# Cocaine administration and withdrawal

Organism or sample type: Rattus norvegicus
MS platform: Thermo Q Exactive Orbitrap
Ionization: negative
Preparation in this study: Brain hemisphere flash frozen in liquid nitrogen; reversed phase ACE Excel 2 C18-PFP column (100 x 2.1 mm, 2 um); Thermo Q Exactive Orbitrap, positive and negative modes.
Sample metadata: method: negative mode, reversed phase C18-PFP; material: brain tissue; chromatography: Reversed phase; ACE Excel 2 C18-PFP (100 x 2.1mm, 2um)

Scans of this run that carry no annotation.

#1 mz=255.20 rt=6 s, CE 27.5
strong (>30%): 236.89 255.16
medium (5-30%): 184.89 192.92 210.74 235.90 238.03 245.92 246.96
weak (<5%): 198.25 244.86

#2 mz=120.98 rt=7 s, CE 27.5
strong (>30%): 121.05
weak (<5%): 77.12 77.98 100.94

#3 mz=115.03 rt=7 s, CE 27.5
strong (>30%): 114.96
weak (<5%): 70.93 97.05

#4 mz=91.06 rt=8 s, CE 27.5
strong (>30%): 91.00
medium (5-30%): 58.89 70.92
weak (<5%): 88.96

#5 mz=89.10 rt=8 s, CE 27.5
strong (>30%): 89.03
weak (<5%): 70.95

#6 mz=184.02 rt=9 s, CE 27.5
strong (>30%): 88.91 139.09 165.02 165.96
medium (5-30%): 57.22 68.97 101.15 108.88 120.98 123.13 125.10 140.18 141.03 154.97

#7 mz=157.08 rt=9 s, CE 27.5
strong (>30%): 157.03
medium (5-30%): 113.03
weak (<5%): 98.93 101.04 110.90 126.94 128.03 129.16 138.99 140.11

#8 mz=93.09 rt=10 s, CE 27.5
strong (>30%): 92.82

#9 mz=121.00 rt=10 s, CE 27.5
strong (>30%): 120.90
medium (5-30%): 76.99

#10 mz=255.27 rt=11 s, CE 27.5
strong (>30%): 236.24 236.91
medium (5-30%): 190.94 197.27 210.19 211.11 232.76 237.99 246.90 255.20
weak (<5%): 198.95 242.87

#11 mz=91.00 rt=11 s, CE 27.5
strong (>30%): 90.91
medium (5-30%): 70.94
weak (<5%): 59.00 89.08

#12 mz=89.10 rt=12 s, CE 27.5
strong (>30%): 88.94
medium (5-30%): 88.05

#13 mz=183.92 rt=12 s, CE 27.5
strong (>30%): 88.91 109.11 138.88 165.05
medium (5-30%): 92.44 93.14 101.12 112.92 124.94 127.19 137.16 140.04 156.30 165.96

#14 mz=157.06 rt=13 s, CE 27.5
strong (>30%): 157.10
medium (5-30%): 113.01
weak (<5%): 72.94 87.01 96.09 111.94 126.97 127.96 128.89 130.00 138.11 138.98 140.92

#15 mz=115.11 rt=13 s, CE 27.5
strong (>30%): 114.97
weak (<5%): 70.88 97.04

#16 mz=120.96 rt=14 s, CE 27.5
strong (>30%): 120.97
weak (<5%): 76.92 89.07 93.07

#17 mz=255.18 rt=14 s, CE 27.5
strong (>30%): 236.88 255.24
medium (5-30%): 210.90 235.92 238.16 247.58
weak (<5%): 183.14 191.89 214.11 246.00 246.95

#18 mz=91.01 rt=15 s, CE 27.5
strong (>30%): 90.93
medium (5-30%): 58.96 71.03
weak (<5%): 88.91

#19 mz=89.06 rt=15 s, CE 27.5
strong (>30%): 88.95
medium (5-30%): 87.95

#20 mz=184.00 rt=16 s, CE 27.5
strong (>30%): 89.01 139.08 165.02
medium (5-30%): 68.99 92.94 101.09 108.93 111.19 112.86 125.10 139.97 141.16 155.15 165.96

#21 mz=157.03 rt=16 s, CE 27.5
strong (>30%): 157.03
medium (5-30%): 112.99
weak (<5%): 96.81 100.96 128.01 138.34 139.01 142.00

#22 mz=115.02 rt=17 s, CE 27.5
strong (>30%): 114.95
weak (<5%): 96.99

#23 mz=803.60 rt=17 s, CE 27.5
strong (>30%): 571.12 748.94 763.41
medium (5-30%): 691.86 724.18 732.10 750.32 753.58 784.81

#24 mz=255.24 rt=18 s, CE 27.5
strong (>30%): 237.08
medium (5-30%): 210.37 211.09 232.97 235.94 237.90 246.22 255.14

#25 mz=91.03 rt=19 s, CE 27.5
strong (>30%): 90.94
medium (5-30%): 59.02 70.91
weak (<5%): 88.83

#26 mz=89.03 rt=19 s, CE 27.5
strong (>30%): 88.94
weak (<5%): 70.93

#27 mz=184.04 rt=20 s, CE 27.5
strong (>30%): 88.98 139.05 165.06
medium (5-30%): 68.91 109.16 110.62 122.91 137.06 153.08 162.98 165.91 167.12
weak (<5%): 97.00 100.89

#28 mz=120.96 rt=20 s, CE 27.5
strong (>30%): 121.05
weak (<5%): 77.01 93.30 102.91

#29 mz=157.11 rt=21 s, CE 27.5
strong (>30%): 157.12
medium (5-30%): 112.98
weak (<5%): 97.12 99.02 100.65 111.93 114.04 125.17 127.06 129.06 137.95 139.13

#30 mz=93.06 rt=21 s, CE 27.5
strong (>30%): 92.91

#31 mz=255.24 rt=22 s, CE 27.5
strong (>30%): 236.87
medium (5-30%): 190.97 211.24 235.96 237.93 245.50 255.09
weak (<5%): 227.24

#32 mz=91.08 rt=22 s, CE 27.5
strong (>30%): 90.86
medium (5-30%): 71.01
weak (<5%): 58.91 88.99

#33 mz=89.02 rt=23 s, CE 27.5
strong (>30%): 88.89

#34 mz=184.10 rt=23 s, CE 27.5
strong (>30%): 88.94 139.06 165.08
medium (5-30%): 68.88 97.10 101.02 108.97 112.78 122.93 124.05 124.99 140.17 140.99 155.02

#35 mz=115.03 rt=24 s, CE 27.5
strong (>30%): 114.99
weak (<5%): 70.88 96.96

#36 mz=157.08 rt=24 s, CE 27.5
strong (>30%): 157.10
medium (5-30%): 113.02 138.89
weak (<5%): 84.14 95.02 98.88 111.04 117.02 139.92

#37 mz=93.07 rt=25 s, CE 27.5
strong (>30%): 92.94

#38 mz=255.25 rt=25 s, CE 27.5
strong (>30%): 236.86
medium (5-30%): 210.85 232.87 233.93 237.94 247.06 255.23
weak (<5%): 113.15 193.19

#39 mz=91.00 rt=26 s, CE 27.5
strong (>30%): 90.94
medium (5-30%): 71.01
weak (<5%): 58.96 88.92

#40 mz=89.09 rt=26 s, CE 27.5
strong (>30%): 88.95
medium (5-30%): 87.92

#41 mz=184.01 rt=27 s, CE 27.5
strong (>30%): 89.03 139.06 165.07
medium (5-30%): 68.75 97.04 123.00 124.90 132.79 136.89 140.00 141.00 155.09 162.33 165.92

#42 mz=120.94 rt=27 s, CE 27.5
strong (>30%): 120.93
medium (5-30%): 77.00

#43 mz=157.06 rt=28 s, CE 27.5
strong (>30%): 157.04
medium (5-30%): 113.06 139.06
weak (<5%): 70.93 72.97 85.09 100.86 110.90 112.02 113.99 115.04 127.24 129.85

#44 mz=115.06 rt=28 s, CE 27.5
strong (>30%): 115.00
weak (<5%): 70.98 85.01 97.00

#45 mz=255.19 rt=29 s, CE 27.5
strong (>30%): 236.90
medium (5-30%): 191.84 193.13 210.94 236.23 238.06 240.05 255.27
weak (<5%): 172.83 227.31 228.93

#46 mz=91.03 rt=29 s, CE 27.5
strong (>30%): 90.93
medium (5-30%): 71.03
weak (<5%): 59.03 88.88

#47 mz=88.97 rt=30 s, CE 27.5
strong (>30%): 88.94

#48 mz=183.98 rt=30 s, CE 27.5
strong (>30%): 88.99 138.95 165.05
medium (5-30%): 101.07 108.99 111.16 113.06 125.01 137.22 139.85 153.05 155.10 166.07 184.21

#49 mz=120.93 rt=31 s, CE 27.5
strong (>30%): 120.94
weak (<5%): 76.91 92.90

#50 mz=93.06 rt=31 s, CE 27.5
strong (>30%): 92.92

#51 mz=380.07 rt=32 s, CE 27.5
strong (>30%): 282.04
medium (5-30%): 158.81 282.98 336.07 362.08
weak (<5%): 264.07

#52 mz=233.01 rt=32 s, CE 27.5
strong (>30%): 144.92
medium (5-30%): 170.98 214.91

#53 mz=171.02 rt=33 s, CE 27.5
strong (>30%): 126.98

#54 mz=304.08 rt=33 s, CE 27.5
strong (>30%): 156.94 286.03
medium (5-30%): 112.96 145.94 242.12 285.26

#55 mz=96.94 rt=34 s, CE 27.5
strong (>30%): 96.97
weak (<5%): 78.93

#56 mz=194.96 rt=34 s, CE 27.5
strong (>30%): 176.93
medium (5-30%): 96.87

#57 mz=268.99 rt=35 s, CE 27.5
strong (>30%): 171.12

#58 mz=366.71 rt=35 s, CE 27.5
strong (>30%): 269.09

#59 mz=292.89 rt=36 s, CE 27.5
strong (>30%): 195.02

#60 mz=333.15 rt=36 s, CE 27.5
strong (>30%): 152.90 241.05

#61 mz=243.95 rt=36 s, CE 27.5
strong (>30%): 96.94 145.91 182.03 199.86
medium (5-30%): 181.27 198.92

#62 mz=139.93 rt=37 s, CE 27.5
strong (>30%): 78.88 139.97

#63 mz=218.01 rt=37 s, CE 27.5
strong (>30%): 167.90

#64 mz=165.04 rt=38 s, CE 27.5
strong (>30%): 128.91 146.90
medium (5-30%): 75.04 164.96

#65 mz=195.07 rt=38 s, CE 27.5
strong (>30%): 128.90 177.03
medium (5-30%): 158.99
weak (<5%): 99.01

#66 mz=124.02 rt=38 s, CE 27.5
strong (>30%): 124.10

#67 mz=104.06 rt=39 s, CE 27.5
strong (>30%): 104.11
weak (<5%): 74.06

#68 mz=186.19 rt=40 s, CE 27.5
strong (>30%): 123.94 147.00 148.03 166.03 166.98 167.96
medium (5-30%): 90.96 91.87 93.04 116.08 118.07 121.97 123.05 149.01

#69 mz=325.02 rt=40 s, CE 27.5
strong (>30%): 145.03
medium (5-30%): 178.99
weak (<5%): 127.05

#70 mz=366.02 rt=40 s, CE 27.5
strong (>30%): 179.02 184.95
medium (5-30%): 184.00 186.04 276.01 281.03 306.03 320.82
weak (<5%): 143.01 160.96 348.05

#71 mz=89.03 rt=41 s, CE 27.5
strong (>30%): 88.99
medium (5-30%): 58.99 70.93

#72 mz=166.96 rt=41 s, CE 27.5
strong (>30%): 123.97 166.97
weak (<5%): 123.10

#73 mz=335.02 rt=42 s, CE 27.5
strong (>30%): 167.11

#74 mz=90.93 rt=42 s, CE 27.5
strong (>30%): 90.92
weak (<5%): 59.10 70.98 89.00

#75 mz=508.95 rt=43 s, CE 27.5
strong (>30%): 166.99

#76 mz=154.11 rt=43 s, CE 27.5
strong (>30%): 153.98
medium (5-30%): 136.04 136.96
weak (<5%): 93.08 109.00 110.08 118.11

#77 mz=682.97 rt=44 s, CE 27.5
strong (>30%): 340.96
medium (5-30%): 281.05 502.77 622.91
weak (<5%): 221.12

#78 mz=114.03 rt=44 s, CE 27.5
strong (>30%): 114.12

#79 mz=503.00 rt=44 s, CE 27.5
strong (>30%): 425.05 484.94
medium (5-30%): 160.97 179.06 221.14 263.02 280.82 340.85 443.00

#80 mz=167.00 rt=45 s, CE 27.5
strong (>30%): 123.94 166.96
medium (5-30%): 106.99
weak (<5%): 124.94

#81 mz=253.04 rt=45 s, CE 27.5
strong (>30%): 88.92 101.01 118.93 142.91 160.96 178.93
medium (5-30%): 91.03 112.97 131.05 148.97 150.91
weak (<5%): 86.99 124.91

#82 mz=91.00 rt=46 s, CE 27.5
strong (>30%): 91.01
weak (<5%): 59.06 70.99 88.96

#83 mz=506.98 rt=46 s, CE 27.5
strong (>30%): 253.18

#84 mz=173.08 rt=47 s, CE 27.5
strong (>30%): 131.00
medium (5-30%): 155.97 172.99
weak (<5%): 155.10

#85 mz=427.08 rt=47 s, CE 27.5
strong (>30%): 173.05
weak (<5%): 131.11

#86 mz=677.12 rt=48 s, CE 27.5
strong (>30%): 340.92 503.01
medium (5-30%): 221.19 280.97 383.13 424.97 443.03 485.04

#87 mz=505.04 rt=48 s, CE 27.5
strong (>30%): 341.00 342.03
medium (5-30%): 161.02 178.99 180.06 220.98 281.94 323.03 324.17 343.10 424.96 425.90 486.07
weak (<5%): 384.22

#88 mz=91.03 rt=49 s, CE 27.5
strong (>30%): 90.93
medium (5-30%): 58.95 70.85
weak (<5%): 89.04

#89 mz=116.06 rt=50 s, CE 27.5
strong (>30%): 116.14

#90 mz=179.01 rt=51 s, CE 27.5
strong (>30%): 135.89 178.98
weak (<5%): 137.01 161.04

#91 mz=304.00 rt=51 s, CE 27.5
strong (>30%): 224.02
medium (5-30%): 222.00 225.08
weak (<5%): 110.01 148.95
